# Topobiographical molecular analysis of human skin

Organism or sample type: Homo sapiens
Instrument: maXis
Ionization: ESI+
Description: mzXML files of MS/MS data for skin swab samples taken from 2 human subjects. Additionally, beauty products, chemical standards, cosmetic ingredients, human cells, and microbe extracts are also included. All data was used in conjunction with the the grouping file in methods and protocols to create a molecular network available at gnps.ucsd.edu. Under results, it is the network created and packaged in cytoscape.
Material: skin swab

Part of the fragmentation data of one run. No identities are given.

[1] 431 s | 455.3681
{175.013, 7}
{210.115, 7}
{340.210, 11}
{348.719, 8}
{351.698, 11}
{417.332, 7}
{418.337, 12}
{446.832, 100}
{447.335, 49}
{447.835, 15}
{448.335, 11}
{449.310, 43}
{449.813, 8}
{453.333, 10}

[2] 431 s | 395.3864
{105.070, 49}
{131.087, 30}
{133.100, 33}
{145.103, 100}
{147.117, 40}
{159.114, 41}
{160.122, 33}
{173.131, 39}
{241.194, 35}
{243.188, 36}
{251.048, 65}
{255.211, 43}
{263.264, 30}
{393.298, 31}

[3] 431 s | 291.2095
{89.038, 8}
{102.044, 5}
{103.054, 17}
{105.071, 7}
{109.058, 5}
{118.040, 20}
{119.087, 5}
{121.061, 4}
{133.064, 16}
{160.970, 4}
{161.059, 100}
{162.063, 15}
{179.069, 35}
{180.070, 4}

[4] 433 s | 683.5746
{168.108, 7}
{188.106, 8}
{255.147, 7}
{255.233, 7}
{268.297, 9}
{296.291, 14}
{353.265, 100}
{354.272, 36}
{355.266, 9}
{367.194, 8}
{433.511, 8}
{666.511, 16}
{667.503, 8}
{681.421, 8}

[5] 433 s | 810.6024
{129.052, 34}
{222.129, 32}
{227.201, 38}
{243.154, 35}
{311.292, 41}
{320.358, 31}
{338.117, 34}
{466.341, 32}
{608.388, 31}
{755.984, 31}
{806.606, 80}
{807.610, 100}
{808.473, 41}
{808.622, 50}

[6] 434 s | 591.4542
{245.137, 3}
{399.237, 5}
{411.362, 100}
{412.365, 28}
{413.371, 6}
{429.373, 9}
{430.372, 4}
{589.370, 4}
{589.423, 5}

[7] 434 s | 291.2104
{97.101, 3}
{102.047, 4}
{103.053, 9}
{118.042, 9}
{130.993, 4}
{133.065, 31}
{134.070, 8}
{158.013, 4}
{161.060, 100}
{162.063, 13}
{178.064, 8}
{179.070, 65}
{180.074, 7}
{289.129, 4}

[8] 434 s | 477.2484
{127.070, 85}
{129.055, 93}
{133.070, 93}
{157.099, 81}
{200.073, 89}
{214.116, 93}
{219.011, 100}
{225.141, 78}
{269.242, 81}
{280.070, 78}
{285.245, 89}
{341.716, 78}
{387.249, 78}
{456.820, 85}

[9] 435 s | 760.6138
{133.086, 31}
{177.112, 14}
{221.148, 14}
{241.257, 14}
{285.278, 22}
{329.299, 22}
{394.264, 14}
{415.242, 22}
{521.861, 16}
{574.826, 14}
{603.372, 14}
{743.556, 100}
{744.554, 24}
{758.489, 14}

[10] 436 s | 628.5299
{133.086, 23}
{177.108, 27}
{221.136, 15}
{265.164, 12}
{283.261, 12}
{285.279, 24}
{309.187, 14}
{311.293, 12}
{327.206, 12}
{415.255, 15}
{479.401, 17}
{611.473, 100}
{612.473, 50}
{613.480, 15}

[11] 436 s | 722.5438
{109.037, 50}
{112.056, 57}
{141.128, 50}
{169.074, 80}
{177.089, 100}
{227.177, 50}
{252.164, 54}
{275.926, 54}
{329.208, 61}
{383.208, 57}
{670.721, 54}
{717.473, 52}
{718.557, 93}
{719.540, 59}

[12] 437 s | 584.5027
{107.088, 11}
{133.085, 21}
{177.112, 37}
{221.142, 15}
{283.261, 13}
{285.281, 19}
{329.311, 14}
{371.226, 21}
{441.320, 12}
{479.394, 11}
{567.447, 100}
{568.451, 40}
{581.362, 25}
{582.366, 27}

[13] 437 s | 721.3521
{105.036, 100}
{106.038, 49}
{123.043, 67}
{126.099, 45}
{133.087, 47}
{177.090, 95}
{179.091, 62}
{265.164, 75}
{345.133, 51}
{377.194, 47}
{383.272, 47}
{714.138, 49}
{717.563, 49}
{719.453, 60}

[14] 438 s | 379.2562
{105.034, 5}
{176.061, 4}
{177.071, 5}
{203.074, 4}
{204.080, 14}
{232.077, 33}
{233.078, 4}
{250.087, 100}
{251.088, 14}

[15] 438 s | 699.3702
{105.033, 30}
{106.038, 4}
{123.043, 3}
{177.091, 100}
{178.094, 11}
{255.158, 4}
{337.106, 13}
{377.195, 69}
{378.201, 15}
{505.241, 8}
{506.250, 4}
{577.300, 13}
{578.306, 6}

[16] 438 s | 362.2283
{105.033, 20}
{147.045, 5}
{151.098, 4}
{163.076, 30}
{164.077, 4}
{176.063, 8}
{177.070, 21}
{203.074, 33}
{204.080, 37}
{205.081, 12}
{232.075, 74}
{233.080, 18}
{250.086, 100}
{251.088, 21}

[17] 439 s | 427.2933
{107.072, 10}
{133.086, 10}
{134.090, 13}
{141.166, 11}
{149.134, 13}
{151.096, 42}
{152.097, 11}
{285.285, 16}
{347.315, 63}
{348.319, 14}
{384.192, 100}
{385.199, 31}
{402.204, 11}
{408.322, 9}

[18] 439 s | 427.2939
{120.079, 10}
{127.150, 5}
{133.086, 12}
{151.096, 30}
{272.070, 7}
{285.282, 8}
{347.317, 54}
{348.318, 21}
{369.124, 7}
{370.135, 5}
{384.192, 100}
{385.199, 46}
{386.198, 5}
{402.183, 6}

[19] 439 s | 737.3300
{105.033, 4}
{157.032, 4}
{204.083, 12}
{205.081, 8}
{232.076, 79}
{233.079, 7}
{250.087, 100}
{251.090, 15}
{362.211, 30}
{379.136, 4}
{379.239, 19}
{380.241, 7}
{733.503, 5}
{735.474, 5}

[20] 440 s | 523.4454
{133.085, 60}
{177.085, 15}
{177.111, 32}
{204.077, 12}
{211.171, 11}
{241.251, 11}
{283.181, 12}
{283.258, 12}
{285.280, 14}
{327.202, 22}
{329.311, 12}
{435.380, 12}
{485.186, 11}
{521.214, 100}

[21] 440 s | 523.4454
{97.103, 9}
{125.132, 9}
{133.087, 36}
{177.113, 33}
{221.141, 9}
{241.258, 9}
{265.157, 11}
{283.177, 10}
{285.280, 13}
{327.203, 42}
{329.303, 16}
{435.372, 11}
{485.194, 11}
{521.214, 100}

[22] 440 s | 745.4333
{232.076, 8}
{250.093, 6}
{255.119, 6}
{273.175, 5}
{295.256, 5}
{327.198, 5}
{347.329, 5}
{381.277, 7}
{384.194, 100}
{384.800, 6}
{385.196, 48}
{386.199, 10}
{465.223, 9}
{742.476, 6}

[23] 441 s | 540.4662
{133.085, 19}
{177.113, 22}
{221.136, 12}
{265.165, 11}
{283.263, 26}
{285.277, 15}
{327.199, 45}
{328.203, 10}
{329.307, 15}
{330.304, 7}
{435.361, 9}
{523.419, 100}
{524.423, 40}
{525.424, 16}

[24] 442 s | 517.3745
{105.033, 40}
{131.084, 9}
{143.016, 8}
{177.092, 100}
{178.099, 12}
{259.129, 10}
{279.202, 9}
{283.265, 40}
{369.147, 8}
{377.192, 23}
{378.196, 14}
{399.266, 8}
{441.688, 8}
{450.278, 8}

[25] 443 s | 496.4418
{133.086, 13}
{177.090, 11}
{177.112, 21}
{197.225, 8}
{283.176, 29}
{283.262, 22}
{284.268, 8}
{285.280, 13}
{377.197, 6}
{413.322, 31}
{414.326, 29}
{415.324, 7}
{479.393, 100}
{480.396, 42}

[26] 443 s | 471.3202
{132.069, 7}
{133.087, 11}
{195.122, 39}
{203.023, 7}
{270.255, 7}
{285.277, 9}
{299.222, 7}
{299.270, 7}
{347.324, 7}
{385.158, 7}
{391.341, 100}
{392.346, 31}
{409.193, 8}
{469.299, 9}

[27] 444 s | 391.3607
{133.086, 86}
{134.089, 11}
{149.021, 11}
{151.096, 17}
{153.069, 9}
{177.112, 29}
{195.124, 63}
{196.125, 12}
{197.224, 9}
{251.047, 100}
{285.278, 15}
{295.260, 31}
{388.397, 16}
{389.399, 14}

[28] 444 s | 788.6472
{115.112, 71}
{117.088, 42}
{171.187, 44}
{173.155, 87}
{177.112, 71}
{231.197, 100}
{289.233, 73}
{321.191, 44}
{347.282, 75}
{369.294, 69}
{397.199, 51}
{473.322, 56}
{517.469, 55}
{771.579, 44}

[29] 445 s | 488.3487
{116.985, 7}
{125.101, 7}
{163.038, 7}
{175.098, 7}
{195.122, 13}
{241.118, 7}
{283.259, 7}
{315.180, 7}
{370.214, 11}
{391.342, 100}
{392.344, 44}
{393.339, 7}
{408.369, 14}
{469.346, 10}

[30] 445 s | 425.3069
{95.084, 83}
{121.098, 92}
{151.100, 87}
{153.083, 100}
{156.089, 92}
{158.105, 92}
{172.120, 92}
{173.128, 87}
{204.192, 87}
{229.192, 96}
{251.051, 92}
{259.132, 87}
{282.143, 92}
{347.314, 87}

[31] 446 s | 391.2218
{107.072, 4}
{113.051, 4}
{149.021, 7}
{195.124, 5}
{251.047, 100}
{252.050, 27}
{269.058, 3}
{295.264, 12}
{296.268, 4}
{388.393, 6}
{389.393, 6}

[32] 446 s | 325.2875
{141.161, 21}
{147.104, 23}
{152.059, 20}
{161.134, 21}
{227.192, 22}
{231.222, 20}
{243.883, 20}
{249.265, 19}
{267.266, 23}
{285.280, 67}
{286.280, 42}
{303.290, 25}
{310.312, 25}
{311.294, 100}

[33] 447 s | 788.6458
{115.109, 49}
{173.152, 100}
{175.135, 17}
{231.197, 22}
{232.194, 30}
{289.242, 35}
{290.239, 19}
{307.245, 22}
{311.290, 41}
{405.767, 21}
{416.214, 20}
{467.307, 17}
{771.574, 22}
{772.586, 30}

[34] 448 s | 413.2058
{106.050, 18}
{119.087, 17}
{177.090, 32}
{209.168, 15}
{253.055, 22}
{273.027, 100}
{291.030, 21}
{297.210, 15}
{310.167, 16}
{317.294, 25}
{327.173, 17}
{411.267, 21}
{411.302, 22}
{411.361, 15}

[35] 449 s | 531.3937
{133.085, 16}
{141.114, 65}
{145.126, 13}
{150.138, 12}
{309.277, 100}
{310.277, 17}
{435.374, 19}
{452.393, 85}
{453.395, 24}
{513.341, 16}
{522.854, 35}
{523.357, 23}
{525.331, 16}
{529.358, 18}

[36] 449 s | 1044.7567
{95.084, 7}
{131.073, 8}
{133.081, 8}
{139.078, 8}
{215.121, 7}
{309.280, 100}
{508.844, 7}
{559.285, 16}
{587.378, 8}
{603.318, 11}
{662.267, 7}
{793.455, 8}
{869.646, 7}
{1033.092, 10}

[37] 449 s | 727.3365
{137.095, 8}
{145.016, 8}
{189.111, 8}
{213.172, 9}
{305.948, 8}
{335.131, 10}
{337.103, 100}
{338.105, 41}
{339.285, 9}
{343.022, 8}
{413.189, 8}
{700.064, 8}
{701.880, 9}
{723.337, 10}

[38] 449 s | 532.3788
{112.087, 10}
{141.115, 40}
{142.118, 9}
{265.251, 7}
{309.278, 40}
{310.280, 13}
{315.682, 8}
{435.369, 100}
{436.371, 15}
{452.393, 34}
{453.407, 7}
{522.853, 7}
{525.332, 8}
{530.355, 9}

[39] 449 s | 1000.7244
{99.047, 9}
{109.064, 10}
{133.083, 13}
{224.095, 9}
{309.279, 100}
{310.282, 23}
{311.283, 9}
{381.092, 9}
{553.284, 9}
{559.295, 14}
{603.264, 9}
{649.431, 9}
{983.636, 10}
{996.726, 10}

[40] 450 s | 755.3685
{129.089, 7}
{191.057, 9}
{214.163, 7}
{308.185, 7}
{327.069, 7}
{338.244, 7}
{344.146, 7}
{365.135, 100}
{366.134, 28}
{367.133, 7}
{617.326, 7}
{697.368, 7}
{751.480, 7}
{751.524, 10}

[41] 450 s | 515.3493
{105.034, 28}
{111.044, 8}
{133.086, 15}
{141.120, 9}
{177.091, 62}
{178.097, 12}
{195.127, 9}
{227.126, 11}
{239.150, 18}
{240.151, 12}
{285.281, 18}
{377.194, 16}
{435.367, 100}
{436.373, 29}

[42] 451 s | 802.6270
{133.089, 11}
{182.115, 8}
{251.044, 35}
{283.263, 100}
{283.320, 16}
{284.268, 25}
{391.197, 17}
{392.208, 9}
{395.252, 9}
{413.185, 59}
{414.188, 11}
{770.009, 10}
{786.561, 11}
{799.555, 11}

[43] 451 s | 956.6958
{113.060, 7}
{115.068, 6}
{163.150, 7}
{192.108, 7}
{207.008, 7}
{223.025, 6}
{309.277, 100}
{310.281, 10}
{461.309, 6}
{550.325, 7}
{559.284, 14}
{939.622, 8}
{940.632, 9}
{941.633, 8}

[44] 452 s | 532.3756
{133.088, 6}
{141.113, 19}
{210.118, 4}
{239.149, 6}
{240.149, 6}
{265.253, 5}
{309.278, 45}
{310.282, 11}
{364.240, 4}
{408.009, 4}
{435.369, 100}
{436.370, 35}
{452.392, 37}
{453.398, 23}

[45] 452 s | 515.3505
{105.034, 17}
{133.089, 11}
{161.059, 7}
{177.091, 100}
{178.090, 8}
{239.147, 13}
{309.280, 35}
{310.287, 9}
{329.308, 11}
{377.195, 14}
{435.370, 62}
{436.374, 20}
{437.377, 11}
{512.355, 12}

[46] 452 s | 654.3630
{147.117, 14}
{155.102, 7}
{209.018, 7}
{239.047, 9}
{265.160, 8}
{337.023, 29}
{338.024, 21}
{393.086, 16}
{457.346, 12}
{457.389, 7}
{525.182, 7}
{637.306, 100}
{638.305, 47}
{639.314, 11}

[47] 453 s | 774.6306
{101.049, 29}
{108.087, 31}
{117.091, 60}
{133.086, 30}
{177.110, 40}
{219.117, 29}
{221.129, 29}
{232.127, 34}
{265.182, 29}
{381.197, 31}
{425.231, 30}
{677.475, 31}
{757.564, 100}
{758.576, 56}

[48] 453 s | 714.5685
{105.033, 32}
{133.089, 14}
{177.092, 58}
{283.264, 100}
{284.266, 30}
{337.104, 15}
{377.196, 29}
{415.351, 13}
{577.296, 17}
{697.515, 19}
{698.520, 11}
{700.326, 11}
{711.504, 22}
{712.515, 28}

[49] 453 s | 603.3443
{95.086, 33}
{104.096, 41}
{121.098, 33}
{161.117, 37}
{185.080, 68}
{237.079, 32}
{331.139, 47}
{405.347, 32}
{441.323, 78}
{455.343, 49}
{483.361, 100}
{524.462, 38}
{525.446, 45}
{601.382, 59}

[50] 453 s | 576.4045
{124.994, 7}
{197.221, 6}
{283.173, 14}
{305.208, 7}
{366.140, 8}
{479.396, 36}
{481.396, 9}
{496.418, 100}
{497.422, 38}
{498.427, 14}
{501.379, 17}
{542.319, 7}
{551.319, 7}
{576.396, 10}

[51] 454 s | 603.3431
{109.102, 45}
{199.093, 80}
{204.152, 48}
{239.085, 70}
{265.099, 68}
{331.140, 47}
{369.223, 53}
{455.342, 50}
{483.367, 100}
{499.358, 50}
{524.451, 73}
{525.456, 68}
{600.429, 48}
{601.388, 98}

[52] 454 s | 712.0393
{131.069, 22}
{133.086, 51}
{175.101, 21}
{177.089, 62}
{213.117, 25}
{283.266, 78}
{337.106, 43}
{366.144, 36}
{377.195, 100}
{424.231, 23}
{552.361, 23}
{629.512, 29}
{695.471, 37}
{710.503, 36}

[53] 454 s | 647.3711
{142.942, 32}
{195.066, 28}
{199.130, 20}
{223.108, 21}
{241.106, 17}
{265.102, 23}
{265.161, 18}
{337.105, 25}
{377.200, 26}
{527.393, 100}
{528.393, 30}
{543.383, 22}
{567.379, 46}
{600.947, 20}

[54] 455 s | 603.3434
{133.086, 97}
{141.109, 48}
{177.114, 44}
{233.172, 38}
{239.091, 38}
{327.198, 39}
{331.148, 29}
{365.143, 39}
{381.220, 42}
{483.363, 33}
{523.368, 34}
{523.420, 100}
{524.441, 34}
{544.061, 33}

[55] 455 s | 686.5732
{133.086, 24}
{177.114, 34}
{221.134, 26}
{299.294, 29}
{313.311, 22}
{353.217, 26}
{459.277, 26}
{571.411, 27}
{589.432, 100}
{590.430, 59}
{669.515, 80}
{670.516, 78}
{680.976, 48}
{681.477, 37}

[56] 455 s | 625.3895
{102.067, 4}
{165.080, 5}
{265.168, 5}
{283.263, 60}
{284.264, 14}
{298.212, 5}
{523.417, 5}
{525.420, 4}
{540.440, 6}
{545.401, 100}
{546.406, 35}
{609.455, 16}
{610.457, 5}
{623.368, 5}

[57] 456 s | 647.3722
{133.087, 20}
{142.938, 21}
{155.100, 11}
{199.132, 11}
{283.112, 12}
{337.103, 15}
{527.393, 100}
{528.398, 14}
{529.391, 10}
{567.444, 22}
{568.446, 11}
{627.491, 15}
{637.455, 11}
{645.469, 14}

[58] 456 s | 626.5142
{117.095, 4}
{283.262, 28}
{284.263, 5}
{545.402, 100}
{546.404, 20}
{547.410, 8}
{609.460, 5}

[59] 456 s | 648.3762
{142.938, 13}
{155.100, 16}
{195.061, 22}
{239.088, 46}
{243.120, 22}
{265.103, 18}
{347.251, 15}
{527.390, 100}
{528.391, 32}
{543.386, 20}
{567.384, 23}
{567.445, 15}
{645.461, 22}
{645.970, 34}

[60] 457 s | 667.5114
{133.085, 4}
{177.117, 4}
{545.400, 3}
{567.450, 5}
{584.473, 28}
{585.477, 16}
{586.480, 10}
{589.428, 100}
{590.432, 34}
{591.431, 8}
{665.432, 3}
